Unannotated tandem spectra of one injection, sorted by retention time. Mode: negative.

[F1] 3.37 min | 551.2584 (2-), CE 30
Product m/z	Int.
131.0343	2
163.0602	2
205.0709	3
542.2521	3
551.2576	100
601.3687	2
733.4120	3
777.4019	4
953.4697	11
954.4738	5

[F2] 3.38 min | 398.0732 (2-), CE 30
Product m/z	Int.
99.0083	10
113.0240	15
119.0497	15
145.0289	13
163.0394	43
193.0510	12
269.0443	41
284.0313	32
299.0547	100
300.0579	16

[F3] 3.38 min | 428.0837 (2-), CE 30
Product m/z	Int.
96.9598	35
99.0084	12
113.0240	18
134.0368	17
193.0503	34
314.0418	33
329.0652	94
330.0687	16
395.0996	100
396.1030	27

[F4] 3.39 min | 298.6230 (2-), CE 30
Product m/z	Int.
119.0498	100
145.0291	10
197.1176	11
225.6050	9
238.5946	21
256.0369	10
284.0316	17
298.6232	13
358.1392	24
478.1964	10

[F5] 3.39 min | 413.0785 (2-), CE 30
Product m/z	Int.
96.9598	22
113.0240	24
119.0497	17
163.0394	44
223.0602	21
269.0444	76
299.0551	45
314.0417	30
329.0652	100
330.0685	17

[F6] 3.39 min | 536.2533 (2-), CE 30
Product m/z	Int.
113.0239	6
131.0345	4
137.0239	9
152.0110	4
399.0912	18
527.2469	4
536.2526	100
733.4142	4
923.4600	16
924.4656	7

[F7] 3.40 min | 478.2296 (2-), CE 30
Product m/z	Int.
101.0240	5
113.0240	5
119.0346	2
149.0447	2
478.2291	100
601.3715	2
619.3812	2
777.3984	3
807.4133	17
808.4165	8

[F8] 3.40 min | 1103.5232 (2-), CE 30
Product m/z	Int.
619.3821	1
777.4025	7
778.4053	2
1041.5217	8
1042.5243	3
1085.5127	2
1089.5441	2
1103.5217	100
1105.5256	2
1119.5510	2

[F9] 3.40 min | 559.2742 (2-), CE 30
Product m/z	Int.
131.0347	7
205.0709	5
486.2446	27
486.7455	12
559.2745	19
957.5009	20
958.5088	10
1059.5332	100
1060.5355	53
1061.5369	13

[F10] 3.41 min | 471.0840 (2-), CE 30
Product m/z	Int.
113.0240	14
145.0289	7
163.0392	4
193.0341	6
269.0442	100
270.0475	14
351.0549	9
509.0759	12
527.0864	6
673.1226	5

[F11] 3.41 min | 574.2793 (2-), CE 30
Product m/z	Int.
121.0639	5
121.1755	3
131.0349	3
163.0606	2
205.0717	3
1089.5436	100
1090.5461	56
1091.5498	13

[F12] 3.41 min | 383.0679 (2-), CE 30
Product m/z	Int.
99.0083	6
113.0239	9
119.0498	12
145.0289	10
163.0394	33
175.0239	3
269.0443	100
270.0478	14
333.0446	6
351.0546	5

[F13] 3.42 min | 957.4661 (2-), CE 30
Product m/z	Int.
619.3828	1
701.3870	1
777.4031	6
778.4083	1
895.4669	4
896.4678	1
913.4799	1
957.4662	100
959.4602	1
1089.5439	1

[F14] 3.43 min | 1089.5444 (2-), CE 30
Product m/z	Int.
157.0134	1
163.0604	2
205.0707	3
605.4022	1
763.4246	1
881.4864	1
1027.5399	1
1071.5347	2
1089.5425	100
1091.5297	1

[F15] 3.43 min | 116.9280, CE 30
Product m/z	Int.
73.0292	11
74.0245	1
99.0086	1
99.9254	4
116.9281	100

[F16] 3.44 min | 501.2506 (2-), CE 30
Product m/z	Int.
104.8345	5
113.0241	12
131.0348	4
284.0306	6
299.0547	29
329.0649	15
509.0744	7
943.4863	100
944.4891	53
945.4890	8

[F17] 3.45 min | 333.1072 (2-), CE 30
Product m/z	Int.
152.0108	82
246.1125	21
271.1072	27
317.0242	39
318.0259	20
333.1062	24
399.0913	69
417.1018	100
418.1059	15
607.2009	31

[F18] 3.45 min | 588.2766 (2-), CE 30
Product m/z	Int.
124.1745	3
124.3984	5
143.0346	3
205.0712	4
486.2448	10
559.2731	12
957.5026	7
1117.5385	62
1118.5419	34
1119.5527	100

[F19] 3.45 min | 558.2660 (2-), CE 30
Product m/z	Int.
205.0708	4
549.2595	3
558.2654	100
615.3865	3
633.3975	3
747.4275	4
791.4182	5
953.4700	8
954.4747	4
1059.5338	3

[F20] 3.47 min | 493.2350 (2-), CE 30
Product m/z	Int.
113.0241	5
205.0710	5
462.2341	6
473.3244	4
478.2295	31
478.7310	15
493.2342	100
587.3575	6
631.3460	8
779.4185	9

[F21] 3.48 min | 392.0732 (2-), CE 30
Product m/z	Int.
85.0293	12
99.0084	33
113.0240	13
121.0290	61
299.0184	9
314.0420	31
329.0652	100
330.0685	18
333.0453	6
487.0866	10

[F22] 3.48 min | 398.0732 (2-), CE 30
Product m/z	Int.
99.0085	8
113.0240	11
134.0369	8
163.0396	9
193.0502	28
223.1330	17
269.0443	100
270.0478	13
299.0549	21
333.0452	9

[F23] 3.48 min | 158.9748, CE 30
Product m/z	Int.
100.9332	100
101.9333	6
116.9281	3
158.9745	3

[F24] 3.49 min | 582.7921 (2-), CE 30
Product m/z	Int.
122.7321	5
145.0290	5
342.1441	15
462.2015	19
463.2043	6
1103.5624	6
1104.5631	100
1105.5649	63
1106.5684	21
1107.5713	4

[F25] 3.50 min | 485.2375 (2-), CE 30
Product m/z	Int.
113.0240	7
119.0346	3
269.0445	6
299.0544	4
485.2374	100
633.3973	3
747.4303	3
791.4216	4
807.4138	12
808.4180	5

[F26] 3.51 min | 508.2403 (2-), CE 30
Product m/z	Int.
113.0238	11
119.0345	8
339.1800	19
339.6812	7
447.2189	9
455.3142	42
456.3181	10
957.5012	100
958.5041	47
959.5059	10

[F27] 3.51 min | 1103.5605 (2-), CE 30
Product m/z	Int.
157.0136	1
163.0604	2
205.0708	3
473.3608	1
619.4164	1
777.4395	1
1041.5558	1
1085.5483	2
1103.5575	100
1105.5479	1

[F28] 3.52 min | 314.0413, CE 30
Product m/z	Int.
161.0237	4
227.0338	9
270.0157	6
271.0234	24
272.0275	3
285.0391	12
286.0424	4
299.0182	100
300.0252	51
314.0413	42

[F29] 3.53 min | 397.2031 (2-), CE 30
Product m/z	Int.
85.0293	8
89.0241	17
113.0240	9
149.0450	3
269.0443	5
397.2029	100
619.3818	8
620.3869	3
645.3616	21
646.3658	7

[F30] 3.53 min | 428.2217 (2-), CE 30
Product m/z	Int.
96.9598	100
98.9556	7
256.9964	62
257.9993	14
258.9937	6
384.2375	42
413.9661	10
797.4291	77
798.4317	31
799.4333	7

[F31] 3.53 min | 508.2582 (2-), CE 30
Product m/z	Int.
106.3918	4
113.0241	5
119.0348	4
339.1805	9
339.6809	4
455.3153	18
456.3186	5
957.5020	100
958.5050	56
959.5088	20

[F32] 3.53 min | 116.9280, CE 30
Product m/z	Int.
73.0292	10
99.0085	1
99.9254	3
116.9281	100

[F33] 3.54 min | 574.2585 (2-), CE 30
Product m/z	Int.
131.0346	15
205.0716	10
329.0652	16
337.1124	27
455.3146	100
456.3181	26
544.2529	26
544.7524	15
1089.5420	68
1090.5492	39

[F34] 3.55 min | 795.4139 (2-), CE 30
Product m/z	Int.
157.0133	1
175.0240	1
619.3822	3
620.3868	1
719.3972	1
795.4127	100
797.4229	2

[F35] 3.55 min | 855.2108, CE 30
Product m/z	Int.
150.0316	3
165.0550	14
195.0654	8
299.0183	10
314.0417	36
315.0460	3
329.0650	100
330.0685	9
353.1011	2
525.1377	9

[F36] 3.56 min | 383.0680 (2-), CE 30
Product m/z	Int.
99.0084	6
113.0241	8
119.0498	11
145.0291	7
163.0395	34
175.0242	3
269.0444	100
270.0478	15
333.0451	6
351.0554	4

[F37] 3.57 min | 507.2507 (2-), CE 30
Product m/z	Int.
284.0311	20
285.0386	13
463.1014	15
470.2320	17
470.7328	9
486.2447	100
486.7462	52
487.2478	11
955.4827	14
957.5021	33

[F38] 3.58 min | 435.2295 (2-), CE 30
Product m/z	Int.
113.0241	14
249.0605	21
309.0814	5
332.1904	13
332.6936	5
405.2179	5
649.3937	4
811.4452	100
812.4489	44
813.4484	7

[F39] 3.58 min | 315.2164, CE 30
Product m/z	Int.
165.9901	6
272.0316	6
300.0261	100
301.0298	15

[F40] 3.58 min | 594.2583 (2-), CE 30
Product m/z	Int.
520.2583	5
542.2518	6
551.2595	7
551.7606	4
572.2630	100
572.7643	58
573.2655	13
777.4040	5
995.4816	9
996.4850	5

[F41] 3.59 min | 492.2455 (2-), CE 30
Product m/z	Int.
113.0240	11
298.0470	54
312.0624	10
329.0648	9
449.1223	100
455.2271	6
461.2299	5
471.2399	34
471.7416	17
925.4758	6

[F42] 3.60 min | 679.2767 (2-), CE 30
Product m/z	Int.
284.0314	31
285.0353	5
299.0546	100
300.0576	15
486.2449	16
486.7463	6
1015.5067	50
1016.5090	27
1017.5198	6
1059.4952	4

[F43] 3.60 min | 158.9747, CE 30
Product m/z	Int.
100.9332	100
101.9333	6
116.9283	2
158.9748	3

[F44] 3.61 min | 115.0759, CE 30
Product m/z	Int.
114.0557	8
114.9337	3
115.0760	100
115.0975	1

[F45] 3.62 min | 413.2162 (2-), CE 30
Product m/z	Int.
101.0240	6
382.1978	13
382.6995	6
397.2029	60
397.7044	24
398.2063	5
403.2024	4
413.2142	100
695.3604	5
707.3613	4

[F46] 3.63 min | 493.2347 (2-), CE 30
Product m/z	Int.
113.0241	4
205.0708	3
449.1223	7
484.2298	3
485.3248	5
493.2342	100
503.3350	5
617.3663	7
661.3564	9
662.3598	3

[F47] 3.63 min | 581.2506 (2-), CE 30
Product m/z	Int.
131.0344	53
193.0344	91
337.1132	60
346.1696	95
455.3150	82
551.2396	100
551.7404	47
693.3464	69
1103.5585	99
1104.5663	53

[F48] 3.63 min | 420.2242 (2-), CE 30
Product m/z	Int.
89.0242	23
96.9598	34
201.1490	44
247.1362	22
359.2783	100
360.2815	37
503.3337	19
661.3524	25
781.4360	41
782.4451	18

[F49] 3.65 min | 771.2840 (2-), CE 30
Product m/z	Int.
269.0443	90
270.0475	12
285.0391	82
286.0421	10
299.0536	4
661.3577	9
925.4746	10
987.4752	100
988.4780	43
989.4803	7

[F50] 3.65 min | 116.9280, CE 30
Product m/z	Int.
73.0292	10
99.0084	1
99.9254	4
116.9281	100

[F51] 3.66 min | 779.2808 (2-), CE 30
Product m/z	Int.
269.0439	3
285.0391	100
286.0425	13
661.3559	7
925.4777	5
926.4813	3
987.4755	50
988.4781	25
989.4852	5

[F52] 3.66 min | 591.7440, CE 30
Product m/z	Int.
71.0136	3
85.0292	3
101.0240	3
113.0239	3
267.0295	3
269.0445	100
270.0477	15
285.0393	8
413.2158	6
413.7192	2

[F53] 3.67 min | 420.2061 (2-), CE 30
Product m/z	Int.
89.0242	4
101.0240	5
113.0240	5
247.1364	3
420.2056	100
485.3242	5
503.3358	6
585.3405	4
617.3678	5
661.3561	9

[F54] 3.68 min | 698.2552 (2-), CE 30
Product m/z	Int.
269.0443	70
270.0485	9
285.0393	81
286.0419	9
655.1793	8
661.3552	8
779.4227	6
841.4184	100
842.4221	43
843.4224	6

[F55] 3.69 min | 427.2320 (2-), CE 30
Product m/z	Int.
96.9598	30
100.9333	11
113.0242	13
116.9281	12
256.9962	10
269.0451	11
327.2175	12
384.2369	35
795.4497	100
796.4531	41

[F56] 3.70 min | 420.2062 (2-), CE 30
Product m/z	Int.
113.0240	18
351.0551	29
384.1952	92
384.6967	34
421.7103	52
422.2199	100
422.7225	41
423.1658	14
727.3879	47
728.3910	18

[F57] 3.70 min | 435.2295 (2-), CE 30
Product m/z	Int.
96.9598	8
113.0244	6
269.0444	5
405.2179	3
649.3901	6
809.4321	3
810.4349	4
811.4451	100
812.4490	47
813.4507	9

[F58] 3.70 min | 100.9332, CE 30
Product m/z	Int.
55.0187	1
57.0344	2
59.0136	3
73.0292	6
100.9332	100

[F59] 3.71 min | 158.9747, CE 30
Product m/z	Int.
100.9332	100
101.9333	6
116.9283	2
158.9749	3

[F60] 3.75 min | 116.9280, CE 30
Product m/z	Int.
73.0292	14
74.0246	1
99.0084	2
99.9254	4
116.9281	100

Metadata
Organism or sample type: Medicago sativa (alfalfa silage)
Instrument: Thermo Orbitrap Exploris 120
Preparation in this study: Freeze-dried silage extracted with methanol:acetonitrile:water (2:2:1) with internal standards, sonicated. Kinetex C18 UPLC, Orbitrap Exploris 120, positive and negative ESI, data-dependent MS/MS.
Run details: method: negative mode; treatment: Lactiplantibacillus plantarum BX62 inoculation; material: alfalfa silage; factor: BX62 inoculation; sample source: BX62 Silage
Title: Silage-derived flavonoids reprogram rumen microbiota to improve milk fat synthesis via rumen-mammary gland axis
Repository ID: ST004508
